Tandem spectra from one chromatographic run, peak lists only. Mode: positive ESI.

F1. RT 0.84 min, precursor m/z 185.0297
[164.9916,100]|[136.9965,90]|[185.0301,62]|[155.0072,60]|[162.0310,47]|[157.0349,31]
[161.0297,23]|[119.0191,21]|[175.0453,19]|[105.0035,12]|[174.9756,7]|[131.0191,7]
[180.0415,7]|[143.0192,6]|[147.0141,6]|[118.9856,6]|[101.0086,6]|[146.9808,5]

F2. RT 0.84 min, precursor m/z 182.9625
[162.9940,100]|[134.9990,89]|[153.0096,59]|[172.9782,7]|[144.9832,6]|[116.9882,5]
[105.0034,5]

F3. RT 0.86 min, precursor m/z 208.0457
[185.0298,100]|[203.0402,24]|[208.0457,23]|[157.0349,8]|[173.0298,6]|[167.0190,6]

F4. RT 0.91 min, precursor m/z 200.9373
[190.9889,100]|[84.9599,56]|[162.9940,51]|[134.9990,46]|[153.0096,26]|[102.9703,11]
[172.9781,6]|[116.9883,5]

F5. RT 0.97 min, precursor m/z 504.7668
[122.9247,100]|[336.8441,36]|[252.8826,17]

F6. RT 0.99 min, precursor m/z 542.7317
[122.9247,100]|[206.8862,55]|[290.8472,17]

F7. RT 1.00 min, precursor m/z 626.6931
[122.9247,100]|[206.8862,58]|[290.8473,45]

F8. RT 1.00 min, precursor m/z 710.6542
[122.9247,100]|[206.8862,56]|[290.8473,55]

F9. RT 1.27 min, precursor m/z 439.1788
[277.0894,100]|[231.0844,84]

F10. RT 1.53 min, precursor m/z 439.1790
[231.0843,100]|[277.0895,79]|[265.0593,6]

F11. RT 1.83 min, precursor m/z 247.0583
[86.0967,100]|[229.0328,10]|[98.9756,5]

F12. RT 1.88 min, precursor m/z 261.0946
[261.0950,100]|[243.0480,15]|[86.0967,10]|[148.0606,1]|[155.0318,1]|[129.0159,1]

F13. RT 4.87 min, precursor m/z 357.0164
[282.9794,100]|[357.0170,90]|[300.9899,56]|[161.0125,56]|[149.0123,36]|[143.0018,36]
[201.0074,32]|[264.9688,31]|[162.9916,30]|[84.9599,29]|[116.9860,22]|[296.9947,21]
[98.9754,18]|[178.0724,17]|[134.9966,17]|[240.9694,17]|[173.0123,15]|[144.9812,15]

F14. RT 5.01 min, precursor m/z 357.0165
[282.9794,100]|[357.0169,90]|[300.9898,59]|[161.0124,49]|[149.0123,34]|[264.9687,30]
[201.0072,28]|[143.0018,27]|[162.9916,26]|[84.9599,24]|[98.9754,21]|[116.9861,21]
[296.9949,17]|[134.9967,15]|[144.9811,15]|[182.9967,14]|[240.9692,12]|[198.9587,10]

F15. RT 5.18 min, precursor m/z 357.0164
[282.9794,100]|[357.0168,92]|[300.9897,59]|[161.0124,46]|[201.0072,32]|[149.0123,30]
[264.9687,26]|[162.9916,24]|[143.0016,21]|[296.9949,19]|[84.9600,19]|[116.9861,15]
[134.9965,15]|[144.9809,14]|[240.9687,14]|[146.9965,11]|[98.9752,11]|[182.9964,11]

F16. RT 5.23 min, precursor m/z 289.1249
[243.0477,100]|[157.0474,78]|[98.9842,39]|[289.1255,26]|[127.0155,20]

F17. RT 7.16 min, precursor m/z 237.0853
[237.0854,100]|[140.0321,48]|[192.0660,12]|[213.9235,5]|[132.9874,4]|[191.0705,4]
[203.9385,4]|[138.0531,3]|[177.0559,2]|[219.0660,2]|[148.0762,2]|[139.0757,2]
[201.9231,2]

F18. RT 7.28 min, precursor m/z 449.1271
[449.1241,100]|[227.0531,93]|[245.0635,49]|[431.1530,38]|[287.0746,13]|[243.0480,8]
[229.0326,6]|[84.0811,4]|[70.0656,4]

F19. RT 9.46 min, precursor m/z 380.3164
[380.3198,100]|[93.0701,32]|[81.0702,24]|[79.0545,24]|[177.0549,20]|[105.0701,19]
[95.0857,19]|[99.0442,18]|[91.0544,17]|[119.0858,17]|[107.0857,17]|[303.2316,17]
[180.1387,16]|[133.1013,16]|[121.1014,15]|[147.1171,11]|[135.1170,11]|[145.0287,11]

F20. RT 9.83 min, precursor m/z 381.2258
[381.2251,100]|[275.2005,41]|[93.0700,21]|[119.0857,21]|[81.0701,21]|[145.1013,19]
[133.1014,19]|[105.0701,19]|[91.0543,18]|[95.0857,17]|[79.0545,16]|[107.0856,15]
[131.0858,15]|[71.0495,14]|[121.1012,12]|[257.1904,12]|[159.1170,11]|[147.1169,10]

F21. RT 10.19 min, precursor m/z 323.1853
[163.0757,100]|[91.0544,95]|[122.0728,89]|[107.0493,86]|[79.0546,84]|[135.0806,84]
[81.0702,78]|[290.1874,73]|[323.1825,72]|[161.0963,72]|[93.0701,71]|[305.1747,69]
[147.0807,62]|[95.0493,59]|[105.0700,57]|[109.0649,52]|[95.0857,52]|[119.0494,52]

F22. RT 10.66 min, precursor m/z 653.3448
[653.3450,100]|[301.1189,20]|[555.2352,17]|[171.0564,11]|[523.2810,5]|[283.1084,2]
[425.1716,2]|[299.1032,2]|[139.0844,2]|[375.2140,2]|[635.3347,1]|[199.0512,1]
[551.2774,1]|[453.1681,1]|[579.2711,1]|[267.1310,1]|[227.0466,1]|[506.2543,1]

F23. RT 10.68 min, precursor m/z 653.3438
[653.3450,100]|[555.2356,15]|[301.1189,15]|[171.0564,10]|[523.2814,4]|[139.0840,2]
[283.1085,2]|[375.2147,2]|[425.1725,1]|[299.1032,1]|[199.0512,1]|[551.2739,1]
[453.1685,1]|[635.3304,1]|[506.2562,1]|[277.1036,1]|[579.2661,1]|[267.1316,1]

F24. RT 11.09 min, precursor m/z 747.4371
[393.1953,100]|[283.0851,43]|[347.1536,39]|[411.2058,27]|[747.4361,21]|[365.1640,21]
[239.0957,19]|[313.0956,17]|[301.0953,17]|[257.1060,17]|[329.1423,17]|[295.0851,16]
[255.0903,8]|[265.0743,8]|[323.1535,7]|[189.0434,5]|[273.1010,4]

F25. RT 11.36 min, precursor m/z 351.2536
[259.2058,100]|[351.2557,57]|[93.0700,53]|[147.1171,53]|[133.1014,45]|[119.0857,44]
[105.0701,40]|[81.0702,38]|[107.0857,38]|[161.1328,36]|[79.0545,35]|[121.1013,33]
[135.1171,32]|[95.0857,32]|[241.1955,32]|[91.0544,29]|[149.1329,23]|[159.1171,23]

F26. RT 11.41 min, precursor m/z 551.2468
[374.2220,100]|[551.2440,95]|[374.7234,31]|[183.0856,15]|[393.1959,12]|[192.0909,11]
[291.1953,10]|[206.1063,9]|[324.1771,9]|[365.2165,9]|[467.1537,8]|[375.1851,8]
[255.0903,7]|[180.0728,7]|[81.0713,7]|[157.0519,6]|[166.0570,6]|[235.1305,6]

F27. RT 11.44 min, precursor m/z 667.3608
[667.3610,100]|[301.1190,16]|[171.0565,11]|[569.2511,9]|[537.2982,4]|[583.2671,4]
[139.0845,3]|[299.1037,3]|[283.1083,2]|[389.2305,2]|[649.3496,1]|[593.2914,1]
[196.0945,1]|[439.1886,1]|[267.1320,1]|[565.2907,1]|[291.1207,1]|[391.2463,1]

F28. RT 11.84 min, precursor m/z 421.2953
[421.2982,100]|[135.0805,59]|[347.2589,37]|[177.1277,24]|[329.2475,24]|[305.2470,24]
[81.0701,13]|[107.0858,12]|[319.2636,11]|[95.0856,11]|[93.0700,10]|[109.0650,9]
[123.0805,9]|[135.1171,9]|[79.0545,8]|[119.0856,8]|[121.1013,7]|[149.0964,7]

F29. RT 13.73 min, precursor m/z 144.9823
[121.9663,100]|[117.0701,7]|[103.9557,7]|[100.0758,5]|[99.0442,5]|[144.9824,4]

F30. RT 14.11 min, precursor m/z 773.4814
[773.4823,100]|[389.2668,23]|[361.2356,15]|[391.2472,11]|[675.3721,8]|[363.2142,5]
[291.1563,4]|[293.1367,3]|[81.0702,2]|[321.1303,2]|[263.1249,2]|[419.2398,2]
[405.2610,2]|[345.2027,1]|[377.2294,1]|[223.1308,1]|[387.2523,1]

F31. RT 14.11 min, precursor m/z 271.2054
[131.0856,100]|[121.1012,91]|[95.0856,83]|[271.2036,81]|[123.1169,64]|[119.0856,64]
[149.0963,59]|[107.0856,59]|[105.0699,45]|[133.1012,44]|[147.1169,44]|[145.1014,38]
[109.1013,38]|[81.0701,37]|[93.0700,37]|[157.1013,34]|[197.1326,34]|[159.1170,32]

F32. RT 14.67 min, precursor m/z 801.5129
[801.5135,100]|[389.2667,19]|[391.2465,12]|[291.1563,3]|[703.4066,3]|[293.1370,2]
[419.2423,2]|[405.2628,2]|[321.1311,1]|[235.1310,1]

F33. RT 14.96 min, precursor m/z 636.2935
[577.2817,100]|[636.2943,88]|[549.2872,86]|[619.2913,72]|[503.2450,70]|[559.2731,68]
[475.2113,45]|[576.2743,44]|[536.2414,33]|[476.2225,27]|[477.2296,23]|[473.2332,22]
[452.2199,20]|[420.2309,19]|[460.2284,18]|[459.2221,17]|[502.2375,11]|[433.2395,10]

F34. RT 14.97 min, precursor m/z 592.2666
[592.2650,100]|[533.2557,18]|[532.2422,12]|[488.2507,9]|[460.2241,8]|[459.2199,3]
[287.8959,2]|[503.4336,2]|[168.9824,2]|[137.8325,2]

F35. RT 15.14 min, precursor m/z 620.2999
[620.3005,100]|[459.2179,92]|[561.2870,81]|[460.2257,30]|[519.2375,30]|[461.2347,27]
[433.2395,20]|[533.2510,13]|[588.2736,12]|[431.1811,11]|[473.2361,10]|[445.1948,9]
[560.2798,9]|[417.2084,5]|[605.2818,5]|[446.2119,5]|[444.1948,4]|[474.2420,4]

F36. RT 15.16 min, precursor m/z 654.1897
[636.2944,100]|[465.2299,66]|[566.2935,66]|[635.2885,60]|[503.2455,57]|[549.2851,55]
[550.2882,54]|[567.2929,51]|[521.1371,49]|[654.1863,49]|[466.2333,43]|[421.2384,41]
[422.2428,35]|[504.2481,31]|[407.2230,31]|[594.1688,26]|[494.1513,24]|[551.2655,14]

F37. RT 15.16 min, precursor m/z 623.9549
[563.2936,100]|[462.2331,41]|[463.2389,30]|[461.2265,29]|[435.2466,21]|[564.2957,20]
[535.2592,20]|[447.2047,19]|[562.2921,15]|[448.2162,14]|[475.2432,14]|[434.2469,14]
[460.2219,12]|[433.1866,12]|[449.2240,10]|[446.2035,10]|[433.2490,8]|[595.2806,8]

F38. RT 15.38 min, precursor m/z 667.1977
[520.1333,100]|[667.1972,88]|[503.2444,14]|[505.1090,10]|[494.1528,6]|[465.2298,6]
[549.2848,5]|[593.2727,5]|[520.0585,4]

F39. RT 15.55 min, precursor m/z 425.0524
[197.0060,100]|[246.9887,84]|[381.1165,55]|[142.9776,17]|[363.1060,15]|[251.0353,15]
[233.0789,12]|[127.0004,12]|[95.0105,8]|[309.0946,7]|[201.0526,4]

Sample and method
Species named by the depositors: Solanum lycopersicum
Mass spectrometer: Q Exactive
Preparation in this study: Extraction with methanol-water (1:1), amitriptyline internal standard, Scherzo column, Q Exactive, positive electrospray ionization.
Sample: method: Scherzo column, positive ESI, Q Exactive; extract: methanol-water (1:1); material: soil
Project: Tomato Endophyte Positive Mode
Tags: Tomato, Endophyte
MassIVE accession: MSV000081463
